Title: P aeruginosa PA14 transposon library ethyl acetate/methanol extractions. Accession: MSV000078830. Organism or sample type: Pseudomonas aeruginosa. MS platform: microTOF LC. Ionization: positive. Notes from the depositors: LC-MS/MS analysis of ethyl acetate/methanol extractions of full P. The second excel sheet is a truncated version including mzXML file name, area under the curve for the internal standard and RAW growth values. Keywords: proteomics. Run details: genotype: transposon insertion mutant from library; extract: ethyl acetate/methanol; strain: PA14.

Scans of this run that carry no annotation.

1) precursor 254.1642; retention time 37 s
254.1610  12%, 197.1251  3%, 196.1170  12%, 195.8798  1%, 195.1141  100%, 195.0374  1%, 194.1212  3%, 193.1010  2%, 178.1080  2%, 168.1212  3%, 167.1180  35%, 163.0283  3%, 154.0726  7%, 153.0617  3%, 126.0764  3%, 125.0708  16%, 122.0936  8%, 111.0586  3%, 108.1162  2%, 98.0617  9%, 97.0807  3%, 93.0541  3%, 70.0662  14%

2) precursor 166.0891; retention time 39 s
121.0856  4%, 120.0827  83%, 119.0706  3%, 118.0642  5%, 105.0478  11%, 104.0578  9%, 103.0552  100%, 102.0463  4%, 96.0521  1%, 95.0498  3%, 93.0692  5%, 92.0569  1%, 91.0540  10%, 79.0549  6%, 77.0384  16%

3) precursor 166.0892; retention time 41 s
121.0861  5%, 120.0819  57%, 119.0736  3%, 118.0668  3%, 107.0475  1%, 106.0519  2%, 105.0454  10%, 104.0595  8%, 103.0544  100%, 102.0476  2%, 96.0473  1%, 95.0479  4%, 93.0699  5%, 91.0534  7%, 79.0544  3%, 77.0385  9%

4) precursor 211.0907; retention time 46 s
209.0685  10%, 197.0750  13%, 196.0609  50%, 185.0907  14%, 183.0903  66%, 182.0768  11%, 181.0770  17%, 169.0686  16%, 168.0681  100%, 167.9360  6%, 166.0698  9%, 110.0735  8%, 104.9587  13%

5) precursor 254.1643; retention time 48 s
224.1122  4%, 197.1201  5%, 196.1183  13%, 195.1132  100%, 194.1305  12%, 192.1193  3%, 167.1215  37%, 164.1126  4%, 154.0728  4%, 126.0682  4%, 125.0713  26%, 124.1162  3%, 122.0937  3%, 114.0541  4%, 98.0626  15%, 80.0482  3%

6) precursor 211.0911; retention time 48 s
211.0889  41%, 197.0667  6%, 196.0612  36%, 195.9815  6%, 192.0786  8%, 184.0986  6%, 183.0950  32%, 182.0941  7%, 181.0720  10%, 169.0780  16%, 168.0704  100%, 167.0652  6%, 166.0534  6%, 139.1295  5%, 110.0735  5%, 93.0419  7%, 87.1027  5%, 84.0838  8%, 70.0651  9%

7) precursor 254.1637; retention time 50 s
254.1601  3%, 237.1395  5%, 234.0285  3%, 212.1395  3%, 198.9282  4%, 197.1254  2%, 196.1167  15%, 195.1128  100%, 177.8276  2%, 168.1161  3%, 167.1177  28%, 154.0743  9%, 129.1003  3%, 126.0761  3%, 125.0722  5%, 106.0717  2%, 99.0665  5%, 83.0583  3%

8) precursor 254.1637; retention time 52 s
254.1629  9%, 229.0435  3%, 212.1394  4%, 197.1187  5%, 196.1195  10%, 195.1140  100%, 194.1299  5%, 192.1370  4%, 176.1148  3%, 167.1180  16%, 166.0698  3%, 165.1205  4%, 154.0728  5%, 125.0736  10%, 111.9808  3%, 100.0675  3%, 98.0614  10%, 97.0745  3%, 70.0705  5%

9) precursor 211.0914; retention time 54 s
209.0777  8%, 197.0645  12%, 196.0652  57%, 183.0916  39%, 182.0854  9%, 181.0719  12%, 169.0703  36%, 168.0688  100%, 167.0734  12%, 154.0807  11%, 144.0667  12%, 140.0104  11%, 95.0630  12%, 70.0651  16%

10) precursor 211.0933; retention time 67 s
200.0533  6%, 197.0658  11%, 196.0644  30%, 194.0499  7%, 184.1009  9%, 183.0931  40%, 182.0853  6%, 171.1178  5%, 169.0733  10%, 168.0685  100%, 155.0711  5%, 141.0682  4%, 138.1313  4%, 114.0949  5%, 110.0734  5%, 83.0617  10%

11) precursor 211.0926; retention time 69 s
197.0676  11%, 196.0667  36%, 193.0833  6%, 184.0947  20%, 183.0895  28%, 182.0775  8%, 181.0768  10%, 171.0594  8%, 169.0704  7%, 168.0672  100%, 166.0663  7%, 143.0814  7%, 140.0480  7%

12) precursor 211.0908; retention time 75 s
211.0897  93%, 197.0716  6%, 196.0674  37%, 184.0949  9%, 183.0929  26%, 181.0724  5%, 172.0614  5%, 171.1013  9%, 169.0730  36%, 168.0704  100%, 155.1586  10%, 118.0570  9%, 98.0566  5%, 94.0528  5%, 73.0681  7%, 70.0598  10%

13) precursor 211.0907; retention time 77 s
197.0713  8%, 196.0627  66%, 184.0935  18%, 183.0905  59%, 181.0803  17%, 179.0533  16%, 175.1094  12%, 169.0811  9%, 168.0694  100%, 167.0631  14%, 155.1583  10%, 154.0726  9%, 128.0737  9%, 110.0733  10%, 82.0506  14%

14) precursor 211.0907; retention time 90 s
197.0732  47%, 196.0640  38%, 193.0653  11%, 185.1076  10%, 184.0833  16%, 183.0902  31%, 182.0850  14%, 180.0609  15%, 169.0696  20%, 168.0671  100%, 154.0724  15%, 140.0554  10%, 84.0777  32%

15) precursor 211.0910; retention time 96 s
198.1197  9%, 197.0674  21%, 196.0617  53%, 193.0833  11%, 184.0944  43%, 183.0923  35%, 181.0699  14%, 179.0620  8%, 169.0686  21%, 168.0688  100%, 167.0568  14%, 155.1743  8%, 138.1388  11%, 110.9914  11%, 110.0734  12%, 106.0650  11%, 82.0506  9%

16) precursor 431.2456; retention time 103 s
332.1410  9%, 319.1721  4%, 318.1650  4%, 235.0867  3%, 227.0985  3%, 225.0696  3%, 218.1212  12%, 217.1183  54%, 215.1415  4%, 209.0957  3%, 207.0624  4%, 205.0996  10%, 199.1040  4%, 189.0752  13%, 188.0700  100%, 187.1443  9%, 171.1175  6%, 170.0520  4%, 169.1346  5%, 159.0947  3%, 148.0614  4%, 147.0715  6%, 146.0619  32%, 144.0797  11%, 142.0842  4%, 130.0648  3%, 86.0946  8%, 70.0649  8%

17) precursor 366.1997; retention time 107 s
330.1950  12%, 317.1350  10%, 275.0570  10%, 270.1530  12%, 252.1511  11%, 251.1563  27%, 235.1195  22%, 234.1221  45%, 233.2294  8%, 233.1223  10%, 223.1565  14%, 216.0750  10%, 204.1053  22%, 203.1032  100%, 190.1366  9%, 178.1308  29%, 167.0650  9%, 166.0597  62%, 156.0748  19%, 155.0791  10%, 140.0858  11%, 137.0793  8%, 136.0755  29%, 111.0720  12%, 110.0731  63%, 86.0943  9%, 81.0434  10%, 71.0716  9%

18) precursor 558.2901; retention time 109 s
439.7137  8%, 425.2398  7%, 372.1358  7%, 359.1725  16%, 358.1701  80%, 342.1453  11%, 341.1492  26%, 278.1204  7%, 261.1204  22%, 255.0541  7%, 245.1099  7%, 244.0957  23%, 243.1091  30%, 241.0815  8%, 233.1082  7%, 227.0673  11%, 226.1205  100%, 205.0983  14%, 198.1266  17%, 189.0696  8%, 188.0702  91%, 183.1534  7%, 173.1271  24%, 147.1089  8%, 143.1195  12%, 133.0568  14%, 116.0709  7%, 115.0886  9%

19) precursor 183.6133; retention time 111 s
178.1420  4%, 162.0937  7%, 161.1133  5%, 140.0782  5%, 121.0395  4%, 120.0528  5%, 116.0668  8%, 111.0720  7%, 110.0722  100%, 98.0944  5%, 93.0435  13%, 86.1002  5%, 83.0594  25%, 82.0542  5%, 81.0493  6%, 70.0668  4%, 67.9631  6%

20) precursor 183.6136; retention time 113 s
162.1020  6%, 156.0846  7%, 149.0900  4%, 125.1051  6%, 116.0768  7%, 111.0741  12%, 110.0729  100%, 108.0633  6%, 93.0418  15%, 86.0944  22%, 84.0662  9%, 83.0610  29%, 81.0550  8%, 72.0421  7%, 70.0651  14%

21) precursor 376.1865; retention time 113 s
341.1720  11%, 312.1874  82%, 294.1818  65%, 263.1011  22%, 261.0953  11%, 254.1288  11%, 248.1794  12%, 247.1362  11%, 239.1385  100%, 237.1197  11%, 235.1745  15%, 230.1541  11%, 229.1555  98%, 227.0607  14%, 221.1261  11%, 218.0910  12%, 217.0914  15%, 201.1289  11%, 199.0757  19%, 193.1323  13%, 183.1381  10%, 181.0933  44%, 153.1050  26%, 152.0777  11%, 120.0878  10%, 93.9478  11%, 86.0944  12%, 84.0487  10%

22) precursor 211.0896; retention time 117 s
211.0899  97%, 206.0662  4%, 200.0628  4%, 197.0696  19%, 196.0650  75%, 194.1125  8%, 193.0812  9%, 185.0998  5%, 184.0954  22%, 183.0934  73%, 182.0893  7%, 181.0750  11%, 178.0574  3%, 169.0732  19%, 168.0687  100%, 167.1479  3%, 167.0655  7%, 166.0701  6%, 154.0731  4%, 146.0783  5%, 140.0635  6%, 138.1344  7%, 99.0629  7%, 96.0788  7%, 85.0804  4%, 70.0653  7%

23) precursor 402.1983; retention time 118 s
373.1672  9%, 343.2242  9%, 335.1716  8%, 304.1502  7%, 245.0769  11%, 241.1181  15%, 240.1370  8%, 226.1496  7%, 218.1322  8%, 215.1337  13%, 213.1250  8%, 205.1006  8%, 201.1280  11%, 199.1443  8%, 188.0723  7%, 187.0719  48%, 181.0637  9%, 167.0547  8%, 160.0765  10%, 159.0772  100%, 158.0862  8%, 148.0570  8%, 142.0468  14%, 129.1021  8%, 116.0689  27%, 96.0851  9%, 86.0913  8%, 72.0813  23%

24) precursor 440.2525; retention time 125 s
328.1666  9%, 327.1655  17%, 326.1905  13%, 310.1472  7%, 286.1756  6%, 247.1061  4%, 244.1567  9%, 240.1424  5%, 231.0969  5%, 230.1153  24%, 229.1591  32%, 227.1023  8%, 214.0867  10%, 213.1023  14%, 212.1048  100%, 211.1441  16%, 196.0591  21%, 195.0860  5%, 184.1064  13%, 183.1470  22%, 181.0977  5%, 171.0749  12%, 169.1304  14%, 167.0855  6%, 141.0985  5%, 126.0908  4%, 86.0953  13%, 70.0647  15%

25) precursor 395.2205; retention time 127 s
363.1831  10%, 328.1480  17%, 314.1728  11%, 302.1520  8%, 300.1458  9%, 272.1578  7%, 267.1305  15%, 266.1248  70%, 249.0909  21%, 245.1197  10%, 238.1306  8%, 235.1229  21%, 221.1026  7%, 217.1205  42%, 216.1291  7%, 211.1497  15%, 208.1105  7%, 203.0938  11%, 183.1534  9%, 176.0836  12%, 168.0965  7%, 165.1020  7%, 155.0948  63%, 141.0910  7%, 120.0821  14%, 110.0719  100%, 86.1003  7%, 70.0641  29%

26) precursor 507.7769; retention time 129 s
491.2389  10%, 474.2119  28%, 473.2272  21%, 363.1782  28%, 346.1577  25%, 345.1664  18%, 339.2067  8%, 328.6848  13%, 318.1592  10%, 314.1703  62%, 300.1510  14%, 266.1271  33%, 249.1025  8%, 246.1241  12%, 237.1195  12%, 235.1188  14%, 226.1185  8%, 223.1235  9%, 218.1231  11%, 217.1214  100%, 213.1238  9%, 208.1074  9%, 199.1076  8%, 191.0829  9%, 181.1007  9%, 155.0943  24%, 110.0715  21%, 70.0666  11%

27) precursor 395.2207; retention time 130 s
363.1733  17%, 340.2075  8%, 334.1894  22%, 328.1467  12%, 322.1765  15%, 314.1674  18%, 267.1312  9%, 266.1273  98%, 249.0961  46%, 248.1179  8%, 244.1703  7%, 235.1221  8%, 225.1312  11%, 221.1018  10%, 218.1170  11%, 217.1190  38%, 208.1205  7%, 207.1215  14%, 193.1080  17%, 191.0872  7%, 181.0961  8%, 178.1337  9%, 167.0653  10%, 155.0939  65%, 120.0821  12%, 111.0770  12%, 110.0726  100%, 70.0657  38%

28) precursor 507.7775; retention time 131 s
491.2396  27%, 476.2603  14%, 475.2187  11%, 474.2094  31%, 473.2200  21%, 363.1792  39%, 347.1499  12%, 346.1525  44%, 345.1653  27%, 328.1793  11%, 314.1714  74%, 296.1622  11%, 267.1281  16%, 266.1261  62%, 249.1031  12%, 246.1207  14%, 237.1186  31%, 235.1201  24%, 218.1193  13%, 217.1189  100%, 213.1229  18%, 209.0901  14%, 208.1084  32%, 199.1148  14%, 191.0824  21%, 155.0955  26%, 110.0735  46%, 70.0652  18%

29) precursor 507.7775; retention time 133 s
491.2307  12%, 475.2122  12%, 474.2154  26%, 473.2214  29%, 446.2130  11%, 364.1870  11%, 363.1779  29%, 346.1533  25%, 345.1701  26%, 314.1707  63%, 300.1508  14%, 286.1395  13%, 266.1250  37%, 246.1201  13%, 237.1200  18%, 235.1188  11%, 217.1189  100%, 213.1244  33%, 209.1016  13%, 208.1085  17%, 199.1357  12%, 191.0829  18%, 181.0986  25%, 171.1502  14%, 159.0906  13%, 155.0938  25%, 110.0712  13%, 70.0652  21%

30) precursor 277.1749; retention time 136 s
257.1457  8%, 244.1310  17%, 241.1514  8%, 228.0995  6%, 227.1036  11%, 211.1444  65%, 197.1256  20%, 195.1173  11%, 194.1287  13%, 184.1522  13%, 183.1483  100%, 179.1221  7%, 169.1329  42%, 165.1351  6%, 151.1206  10%, 150.1271  6%, 147.0817  30%, 142.1152  8%, 130.0522  33%, 129.0715  7%, 120.0761  6%, 110.0737  8%, 98.0631  7%, 87.1028  6%, 86.0972  35%, 84.0452  9%, 72.0693  7%, 70.0661  69%

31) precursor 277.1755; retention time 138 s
264.2060  25%, 249.2861  8%, 244.1285  19%, 227.1032  39%, 225.1256  8%, 211.1449  91%, 197.1272  17%, 196.0626  7%, 194.1364  21%, 185.1562  7%, 184.1590  7%, 183.1498  100%, 181.1338  10%, 172.1624  8%, 172.0704  8%, 170.1362  7%, 169.1337  81%, 167.1584  11%, 151.1209  14%, 147.0787  21%, 137.0745  11%, 131.0561  7%, 129.0717  7%, 126.0539  8%, 120.0841  8%, 86.0960  39%, 84.0453  31%, 70.0646  44%

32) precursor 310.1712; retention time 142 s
301.1787  7%, 300.1724  9%, 296.8144  13%, 290.1429  6%, 287.1434  7%, 275.1107  6%, 251.1207  5%, 245.1616  6%, 244.1672  100%, 227.1381  8%, 226.1577  5%, 217.1309  38%, 201.1010  7%, 193.0840  6%, 181.1325  5%, 175.0848  6%, 163.0533  5%, 155.1164  6%, 148.0762  7%, 147.1140  32%, 137.0776  6%, 130.0841  10%, 125.0841  6%, 121.0259  6%, 120.0882  6%, 104.0533  8%, 103.0933  6%, 84.0795  21%

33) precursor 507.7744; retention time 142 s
475.2145  14%, 474.2139  25%, 473.2263  18%, 433.7213  14%, 363.1848  36%, 346.1490  14%, 345.1736  29%, 344.1461  18%, 328.1721  21%, 322.1768  16%, 319.6723  14%, 314.1719  100%, 302.1652  13%, 296.1668  14%, 266.1284  18%, 247.0989  14%, 237.1180  32%, 235.1157  17%, 227.0954  25%, 218.1206  18%, 217.1196  86%, 213.1245  40%, 191.0824  12%, 183.1519  17%, 180.1140  21%, 155.0959  34%, 153.1016  20%, 110.0717  14%

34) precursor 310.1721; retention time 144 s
300.1707  7%, 283.1505  5%, 282.1539  5%, 264.1224  12%, 263.1393  4%, 262.1580  5%, 256.1249  4%, 246.1360  8%, 245.1518  10%, 244.1713  100%, 236.1498  4%, 226.1568  14%, 219.0843  5%, 217.1353  50%, 209.1237  7%, 165.0780  4%, 155.1146  4%, 152.0703  5%, 147.1133  73%, 130.0880  18%, 129.1006  9%, 125.0734  5%, 121.0865  7%, 120.0803  23%, 104.0539  17%, 86.0947  5%, 84.0791  25%, 70.0657  43%

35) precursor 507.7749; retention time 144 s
491.2342  21%, 474.2141  20%, 473.2286  15%, 392.1620  18%, 363.1796  15%, 346.1588  22%, 345.1735  12%, 337.2045  13%, 329.1733  12%, 328.1599  16%, 314.1702  100%, 266.1278  57%, 255.1290  12%, 254.1306  12%, 252.1318  13%, 245.1074  14%, 237.1236  14%, 235.1215  26%, 227.1149  22%, 226.1301  14%, 217.1194  54%, 213.1190  32%, 208.1060  12%, 195.1109  16%, 191.0876  19%, 183.1496  13%, 181.1000  18%, 70.0653  12%

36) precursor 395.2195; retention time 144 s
363.1765  16%, 327.1573  10%, 322.1701  10%, 319.1562  9%, 294.2068  9%, 273.1059  8%, 267.1349  10%, 266.1264  100%, 249.0998  35%, 248.1276  9%, 229.1559  11%, 221.1037  13%, 220.1161  14%, 219.1220  13%, 218.1311  15%, 217.1143  27%, 211.1425  15%, 207.1265  21%, 181.0897  9%, 180.1560  10%, 176.0815  9%, 156.0813  9%, 155.0936  24%, 150.0648  9%, 141.0687  10%, 136.0795  24%, 110.0716  49%, 103.0545  9%

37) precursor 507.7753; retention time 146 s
491.2384  17%, 475.2192  15%, 474.2035  26%, 392.1655  31%, 363.1764  56%, 346.1658  28%, 328.1700  21%, 318.1858  23%, 314.1726  83%, 301.1374  16%, 266.1243  28%, 255.1148  34%, 249.1040  16%, 239.1305  15%, 235.1170  21%, 228.1192  15%, 223.1218  28%, 217.1203  100%, 215.1333  18%, 213.1196  23%, 211.1481  15%, 195.1151  19%, 191.0838  18%, 182.1000  17%, 181.0998  48%, 155.0906  25%, 110.0702  26%, 99.0694  15%

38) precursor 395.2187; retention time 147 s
345.1653  15%, 340.2473  16%, 338.1192  11%, 322.1847  16%, 300.1482  22%, 296.1599  22%, 282.1220  12%, 276.1604  11%, 267.1247  32%, 266.1288  100%, 261.1066  11%, 249.1045  55%, 235.1129  11%, 229.1478  19%, 225.1352  31%, 221.1054  19%, 220.1284  17%, 217.1164  34%, 199.1145  15%, 198.1385  12%, 182.0890  11%, 166.0847  19%, 164.0724  11%, 155.0926  58%, 129.1007  11%, 110.0729  54%, 96.0478  12%, 70.0650  23%

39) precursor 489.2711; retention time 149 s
377.1879  5%, 376.1834  15%, 374.2036  11%, 341.2006  6%, 325.1937  4%, 280.1404  6%, 279.1356  28%, 263.1376  15%, 262.1265  11%, 261.1264  73%, 246.1321  16%, 245.1305  38%, 234.1340  11%, 233.1287  86%, 229.1125  5%, 228.1188  4%, 217.1378  13%, 212.1496  5%, 211.1466  100%, 184.1583  7%, 183.1506  68%, 137.0780  6%, 136.0756  37%, 121.0678  5%, 120.0782  4%, 116.0721  13%, 86.0953  26%, 70.0631  6%

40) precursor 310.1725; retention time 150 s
300.1711  24%, 254.1189  5%, 245.1503  12%, 244.1657  100%, 229.0919  6%, 227.1436  13%, 226.1579  13%, 223.1212  4%, 218.1408  9%, 217.1351  38%, 209.1241  8%, 201.1299  4%, 181.0995  9%, 154.0967  5%, 153.0962  5%, 149.1145  4%, 148.1177  5%, 147.1130  59%, 130.0894  27%, 129.1015  28%, 125.0713  9%, 120.0849  19%, 106.0469  10%, 104.0528  22%, 100.0785  4%, 98.0567  5%, 84.0800  21%, 70.0648  52%

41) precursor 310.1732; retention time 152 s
304.1391  7%, 301.1782  14%, 300.1714  29%, 299.1136  9%, 294.1408  7%, 245.1577  32%, 244.1684  100%, 226.1558  19%, 218.1476  7%, 217.1359  56%, 211.0829  8%, 209.1337  6%, 182.1090  7%, 170.0611  8%, 162.0861  7%, 160.1122  7%, 153.0966  7%, 148.1161  11%, 147.1149  54%, 130.0904  21%, 129.1019  17%, 121.0837  11%, 120.0804  26%, 113.0288  8%, 104.0561  10%, 84.0781  12%, 71.0718  8%, 70.0635  15%

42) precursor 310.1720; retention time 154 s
300.1692  21%, 267.1139  12%, 247.1668  10%, 245.1169  19%, 244.1670  100%, 243.1152  7%, 238.1323  9%, 227.1438  8%, 226.1524  8%, 217.1328  72%, 213.1251  13%, 209.1336  10%, 209.0690  7%, 204.1312  9%, 197.0727  10%, 181.1324  12%, 152.0780  7%, 148.1114  11%, 147.1131  54%, 146.0552  15%, 130.0853  17%, 129.1005  12%, 125.0840  8%, 120.0811  30%, 104.0532  29%, 70.0664  49%

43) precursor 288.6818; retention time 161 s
276.1161  8%, 251.1554  20%, 224.1532  14%, 223.1577  90%, 222.1632  5%, 220.1422  5%, 206.1245  8%, 204.1040  4%, 193.1372  5%, 187.0998  6%, 186.0464  4%, 181.0983  5%, 179.1364  10%, 178.1341  52%, 166.0621  6%, 161.1382  6%, 155.1193  5%, 145.0557  5%, 144.0824  4%, 138.0689  5%, 126.0483  5%, 116.0698  5%, 111.0768  9%, 110.0728  100%, 95.0611  9%, 93.0452  9%, 86.0973  6%, 82.0509  5%

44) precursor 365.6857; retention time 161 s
283.1398  9%, 245.1341  16%, 244.1687  100%, 243.0757  10%, 236.1400  12%, 227.1234  7%, 226.1590  14%, 219.0843  11%, 217.1331  23%, 215.0838  15%, 209.1035  8%, 187.0649  12%, 168.0888  18%, 167.0823  91%, 165.0698  9%, 163.0533  10%, 162.0700  7%, 150.0648  8%, 145.0480  10%, 130.0801  12%, 129.1091  15%, 122.0609  12%, 118.0712  9%, 104.0533  10%, 101.0329  9%, 97.0748  10%, 84.0809  9%, 70.0653  19%

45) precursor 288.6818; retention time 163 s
252.1570  5%, 251.1494  9%, 234.1299  3%, 224.1595  12%, 223.1556  52%, 211.0829  3%, 194.1274  3%, 193.0750  3%, 184.0953  3%, 183.1479  5%, 182.0944  3%, 181.1037  3%, 179.1389  8%, 178.1340  41%, 175.0847  3%, 167.1562  4%, 161.1057  3%, 160.0638  3%, 155.0932  3%, 125.0769  3%, 120.1020  3%, 116.0722  25%, 111.0791  4%, 110.0729  100%, 95.0613  5%, 93.0421  10%, 86.0946  7%, 70.0662  15%

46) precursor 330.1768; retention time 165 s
328.2536  9%, 316.1676  12%, 299.1555  16%, 298.1569  63%, 272.1558  10%, 270.1606  22%, 245.1314  33%, 227.1020  26%, 225.1088  10%, 220.1423  8%, 217.1374  61%, 199.1123  38%, 197.1261  9%, 183.1136  39%, 169.0985  100%, 155.0798  17%, 152.0883  23%, 151.0860  13%, 143.1126  8%, 141.1016  29%, 137.0737  9%, 121.0891  8%, 120.0809  55%, 118.0875  12%, 116.0645  8%, 84.0473  13%, 72.0802  18%, 70.0654  70%

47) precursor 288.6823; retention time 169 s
270.1781  3%, 251.1499  21%, 234.1249  8%, 224.1588  12%, 223.1553  28%, 206.1284  4%, 179.1345  6%, 178.1351  69%, 174.1077  2%, 166.0620  4%, 165.1577  4%, 155.0919  5%, 149.0984  2%, 146.0555  3%, 145.0532  3%, 138.0699  4%, 129.0718  2%, 123.0566  2%, 116.0735  13%, 111.0770  7%, 110.0727  100%, 109.8601  2%, 95.0612  3%, 93.0402  3%, 86.0933  4%, 83.0601  4%, 71.0720  2%, 70.0662  18%

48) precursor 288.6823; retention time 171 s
252.1564  3%, 251.1504  29%, 234.1271  5%, 233.1431  3%, 225.1615  3%, 224.1604  10%, 223.1574  66%, 206.1335  3%, 203.0767  3%, 180.1392  3%, 179.1350  10%, 178.1351  71%, 174.1144  3%, 161.1008  2%, 159.0579  3%, 151.0897  3%, 142.0624  3%, 138.0687  2%, 136.0902  3%, 119.0652  3%, 116.0722  21%, 111.0785  7%, 110.0725  100%, 106.0656  2%, 97.0750  2%, 95.0601  7%, 86.0955  3%, 70.0647  11%

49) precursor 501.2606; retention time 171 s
484.2995  12%, 408.1912  14%, 399.2033  12%, 371.2080  12%, 365.2119  13%, 338.2239  15%, 337.2285  60%, 329.1862  12%, 301.1920  21%, 269.1696  12%, 261.1255  29%, 252.1355  33%, 245.1318  14%, 240.1730  16%, 233.1254  22%, 231.1186  13%, 230.1143  100%, 229.1005  84%, 217.1326  25%, 213.0882  31%, 204.1411  19%, 184.0794  21%, 183.1490  39%, 156.0816  13%, 155.0828  52%, 136.0768  32%, 120.0831  12%, 70.0651  29%

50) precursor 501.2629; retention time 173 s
415.2001  7%, 408.1909  10%, 399.2059  6%, 390.1864  6%, 366.2244  5%, 365.2156  10%, 337.2234  31%, 329.1854  7%, 301.1917  8%, 261.1222  18%, 252.1345  24%, 245.1284  22%, 240.1766  13%, 233.1292  25%, 231.1209  8%, 230.1144  100%, 217.1337  29%, 214.0946  5%, 213.0883  40%, 212.1049  6%, 204.1363  6%, 184.1547  7%, 183.1498  29%, 183.0882  5%, 155.0838  29%, 136.0759  12%, 120.0812  6%, 70.0653  15%

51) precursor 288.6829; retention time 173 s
268.1783  3%, 251.1516  14%, 225.1642  2%, 224.1577  8%, 223.1574  84%, 206.1304  7%, 183.1544  3%, 179.1353  5%, 178.1348  70%, 166.0610  3%, 165.0923  2%, 161.0968  2%, 155.0910  2%, 151.1289  2%, 148.0808  2%, 138.1246  2%, 138.0688  3%, 125.1129  2%, 120.0605  2%, 116.0724  28%, 111.0726  5%, 110.0731  100%, 107.0527  2%, 95.0607  5%, 93.0458  2%, 86.0972  7%, 83.0606  3%, 70.0650  10%
